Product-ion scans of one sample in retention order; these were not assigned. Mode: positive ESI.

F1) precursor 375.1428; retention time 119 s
strong (>30%): 178.050
medium (5-30%): 150.055 166.050 179.053 194.045 196.061
weak (<5%): 85.029 147.044 167.053 195.048 197.064 231.011

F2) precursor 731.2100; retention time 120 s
strong (>30%): 178.050 196.060
medium (5-30%): 150.055 166.050 179.053 194.045 212.055
weak (<5%): 178.028 197.063

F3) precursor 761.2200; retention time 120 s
strong (>30%): 178.050 196.060 208.060
medium (5-30%): 150.055 166.050 179.053 180.066 194.048 209.064 212.055 224.055 226.071
weak (<5%): 181.039 197.064 207.138 209.120 209.157 225.062 227.131 242.069

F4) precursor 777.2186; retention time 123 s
strong (>30%): 166.050 194.045 196.060 212.055 224.055
medium (5-30%): 137.047 153.054 167.053 178.050 181.037 195.048 197.064 225.059 242.066
weak (<5%): 95.050 110.060 122.060 123.044 138.055 208.059 213.059 243.069 447.346

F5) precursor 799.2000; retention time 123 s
strong (>30%): 185.042 231.048 426.101
medium (5-30%): 166.050 186.049 191.055 203.053 209.985 396.090 427.113
weak (<5%): 169.050 218.042 231.026 232.051 246.041 266.982 267.993 291.997 296.066 397.100 409.107 410.110 411.208 426.020 494.030 495.085

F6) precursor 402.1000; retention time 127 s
strong (>30%): 177.055
medium (5-30%): 145.028 178.058 224.055
weak (<5%): 117.034 146.032 196.061

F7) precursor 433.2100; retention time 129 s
strong (>30%): 155.070 433.206
medium (5-30%): 83.050 111.046 129.056 156.074 173.081 191.109 193.089 208.064 209.120 217.110 219.102 237.112 265.992 389.188
weak (<5%): 85.029 89.061 127.077 149.098 153.056 177.093 179.072 224.058 225.062 284.001

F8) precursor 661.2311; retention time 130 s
strong (>30%): 661.231
medium (5-30%): 487.215 488.229
weak (<5%): 276.001 322.830 471.304

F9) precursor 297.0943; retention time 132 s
strong (>30%): 297.094
medium (5-30%): 84.961 93.071 103.077 135.119 267.112 279.088
weak (<5%): 81.071 84.956 85.029 86.061 95.087 107.087 147.118 153.129 249.275 253.056 253.169 256.021 280.090 287.182

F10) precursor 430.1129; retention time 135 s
strong (>30%): 299.055 314.066 329.065
medium (5-30%): 86.061 196.063 224.055 300.064 311.056 315.069 323.060 327.050 330.069 368.076 369.081
weak (<5%): 95.087 123.118 137.025 216.126 345.065 353.070 394.100

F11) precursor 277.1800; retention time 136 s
strong (>30%): 87.045 172.097
medium (5-30%): 123.119 158.083 173.102
weak (<5%): 81.071 84.961 86.061 88.049 101.061 149.025 171.128 173.084 186.116 202.110 232.120

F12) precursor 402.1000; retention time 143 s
strong (>30%): 166.050 194.045
medium (5-30%): 110.062 177.054 178.052 195.048
weak (<5%): 95.051 109.030 122.061 123.046 127.041 138.057 145.030 167.056 194.020 196.063 212.059 224.057

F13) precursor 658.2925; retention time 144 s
strong (>30%): 287.133 351.150 407.170 425.180 426.192 443.190
medium (5-30%): 103.041 147.045 177.057 193.124 245.122 255.105 269.120 288.135 289.146 305.142 306.148 315.129 333.139 352.151 363.187 365.166 408.181 444.205 461.209 462.212 501.176 559.209 603.042 616.417
weak (<5%): 204.087 207.067 255.079

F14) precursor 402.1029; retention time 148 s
strong (>30%): 166.050 194.045
medium (5-30%): 110.062 178.052 195.048
weak (<5%): 95.051 109.030 122.062 123.044 127.041 138.055 167.056 177.055 212.059

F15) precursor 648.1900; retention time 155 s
strong (>30%): 158.081 329.066
medium (5-30%): 85.030 90.056 100.076 112.077 146.083 159.085 299.055 300.063 315.049 327.050 330.069 357.060 386.087 387.090 395.076 413.086 414.097 440.097 441.101 502.143
weak (<5%): 287.059 311.061 313.039 316.059 328.060 339.054 339.093 353.070 503.146

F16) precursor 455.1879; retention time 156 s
strong (>30%): 455.187
weak (<5%): 87.045 97.067 99.109 172.098 173.014 265.111 270.040 271.044 277.183 319.875 385.189

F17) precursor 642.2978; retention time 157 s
strong (>30%): 427.196
medium (5-30%): 207.138 261.153 289.144 307.154 317.143 325.171 335.150 353.161 428.199 429.209 445.207 446.218
weak (<5%): 81.071 177.129 269.179 290.151 308.162 371.174

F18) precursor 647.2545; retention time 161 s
strong (>30%): 647.252
medium (5-30%): 358.985 503.028 629.238
weak (<5%): 85.030 91.928 103.935 146.082 158.083 232.073 259.081 299.060 325.355 329.070 331.106 338.044 338.297 375.993 376.998 381.062 386.093 399.994 400.999 437.005 440.104 471.227 485.205 541.235 585.256 587.239 612.726 630.258

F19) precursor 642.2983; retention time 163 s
strong (>30%): 427.196
medium (5-30%): 207.141 261.149 289.143 307.154 317.144 325.164 335.149 353.159 428.200 445.207 446.217
weak (<5%): 147.046 271.134 290.151 308.163 326.172 399.204 427.113

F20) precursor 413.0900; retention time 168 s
strong (>30%): 299.055 367.081 395.076 413.086
medium (5-30%): 287.055 297.080 299.024 300.059 311.055 313.076 323.055 324.065 325.076 327.055 329.065 339.055 339.092 340.097 349.077 351.055 353.065 368.091 377.067 385.100 396.079
weak (<5%): 288.064 301.064 313.040 314.080 325.036 326.078 330.074 340.057 341.068 354.076 369.062

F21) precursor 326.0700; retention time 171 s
strong (>30%): 96.082 299.054
medium (5-30%): 81.071 85.030 117.092 123.118 129.056 143.096 151.088 202.109 221.031 268.196 296.190 300.066
weak (<5%): 85.025 95.087 169.046 201.925 284.002

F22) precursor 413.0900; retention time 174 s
strong (>30%): 299.055 395.076 413.087
medium (5-30%): 287.055 288.065 300.059 311.056 313.071 323.055 324.066 325.070 329.066 330.075 339.055 339.092 340.059 349.077 353.065 367.081 368.092 396.080 397.097
weak (<5%): 297.081 299.024 301.064 312.062 314.077 325.037 326.079 327.054 340.095 341.067 377.072 379.084 385.099 395.028

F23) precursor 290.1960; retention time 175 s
strong (>30%): 87.046 101.061 123.119 169.089 172.100 186.116 195.105 202.111 227.132
medium (5-30%): 81.071 84.082 102.093 111.082 143.094 145.051 153.093 170.091 173.102 185.120 187.118 196.107 216.126 228.135 274.168
weak (<5%): 79.056 85.066 95.087 100.077 109.066 109.102 111.075 124.158 126.056 141.129 183.912 190.127

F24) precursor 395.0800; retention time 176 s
strong (>30%): 323.054 395.076
medium (5-30%): 202.110 324.065 325.076 334.207 339.053 339.092 353.070 367.084 377.072
weak (<5%): 138.900 313.075 342.004 349.077

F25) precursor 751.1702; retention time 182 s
strong (>30%): 299.055 413.087 587.102 605.113
medium (5-30%): 85.030 287.055 299.024 300.060 325.077 329.065 339.093 353.069 367.081 395.076 396.087 414.089 431.105 588.105 606.117
weak (<5%): 129.056 311.058 323.060 327.054 330.073 339.055 368.090 385.096

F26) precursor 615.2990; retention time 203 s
strong (>30%): 569.293 570.296 615.298
medium (5-30%): 453.079 551.289
weak (<5%): 87.045 185.043 203.055 259.081 381.067 407.246 431.191 435.073 471.226 479.169 527.125 571.308 599.149

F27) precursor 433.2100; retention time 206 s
strong (>30%): 155.070 433.207
medium (5-30%): 83.050 111.046 135.044 151.039 156.074 169.050 173.081 189.115 199.042 217.107 349.128 367.145 389.180 399.165
weak (<5%): 83.087 101.061 125.098 127.077 129.057 321.139 331.123 333.140 381.161

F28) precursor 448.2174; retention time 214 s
strong (>30%): 155.070 237.149 287.055 299.056 433.206
medium (5-30%): 81.035 81.071 95.014 109.102 111.046 121.103 123.118 133.066 141.020 145.103 149.098 151.040 169.103 173.083 187.115 193.126 205.126 217.108 288.062 313.076 329.069 363.151 367.086 379.086 380.093 381.160 389.183 395.083 413.095 431.103
weak (<5%): 166.844

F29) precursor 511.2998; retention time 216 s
strong (>30%): 84.081
medium (5-30%): 98.098 112.114
weak (<5%): 85.029 85.085 105.072 119.086 127.040 133.102 159.119 263.068 287.279 416.235

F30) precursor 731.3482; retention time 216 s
strong (>30%): 731.345
medium (5-30%): 569.292
weak (<5%): 81.071 105.956 457.211 570.305

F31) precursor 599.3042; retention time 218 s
strong (>30%): 599.304
medium (5-30%): 501.230 515.210
weak (<5%): 85.030 259.082 353.162 363.219 437.250 485.204 502.245 516.213

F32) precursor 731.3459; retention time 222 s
strong (>30%): 731.345
medium (5-30%): 569.293
weak (<5%): 77.047 105.037 223.120 421.137 457.209 471.225 512.522 570.307

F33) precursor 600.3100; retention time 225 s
strong (>30%): 275.200 349.237
medium (5-30%): 81.071 93.071 97.066 107.087 119.087 131.087 133.103 145.103 147.119 149.098 149.134 159.117 173.135 177.127 239.183 257.191 269.179 276.207 287.145 350.241 385.214
weak (<5%): 79.056 91.056 95.087 105.071 109.103 121.102 135.118 161.134 163.114 229.146 331.230 386.223 600.314

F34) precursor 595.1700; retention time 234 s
strong (>30%): 85.029 287.060 299.055 367.082 395.076 413.086 431.097
medium (5-30%): 129.056 300.058 311.060 313.075 323.060 325.076 329.071 339.092 353.072 368.088 369.066 377.071 385.097 396.079 414.090 432.110 449.117
weak (<5%): 77.095 83.051 121.103 189.095 288.061 297.082 327.053 339.055 391.921 449.055 450.116

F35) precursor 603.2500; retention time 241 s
strong (>30%): 567.278 569.292 603.253
medium (5-30%): 184.075 331.105 405.229 457.211 549.278 568.291
weak (<5%): 83.050 116.844 203.054 216.774 363.088

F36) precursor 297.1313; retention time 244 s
strong (>30%): 133.065 297.131
weak (<5%): 79.055 81.071 89.061 93.071 95.087 105.071 107.087 111.045 121.102 123.118 134.070 161.098 202.110 215.946 225.112 227.881 232.931 250.941 251.105 251.129 295.190

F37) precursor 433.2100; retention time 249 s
strong (>30%): 155.070 433.207
medium (5-30%): 83.051 111.044 127.077 156.074 173.081 217.111 389.180
weak (<5%): 101.060 113.061 129.056 174.086 356.193

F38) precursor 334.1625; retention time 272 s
strong (>30%): 290.172
medium (5-30%): 262.141 290.143 291.176
weak (<5%): 263.148

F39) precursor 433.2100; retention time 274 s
strong (>30%): 155.070 433.207
medium (5-30%): 83.051 111.044 127.077 156.074 173.081 217.110 389.180
weak (<5%): 101.061 113.061 129.057

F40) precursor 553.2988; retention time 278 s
strong (>30%): 553.298
weak (<5%): 115.069 128.003 268.014

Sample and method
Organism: Zea mays
Acquired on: Q-Exactive
Method: Q-Exactive LC-MS/MS
Health: healthy
Study: 3D-Maize I
Tags: Maize, Metabolomics, LC-MS/MS
Accession: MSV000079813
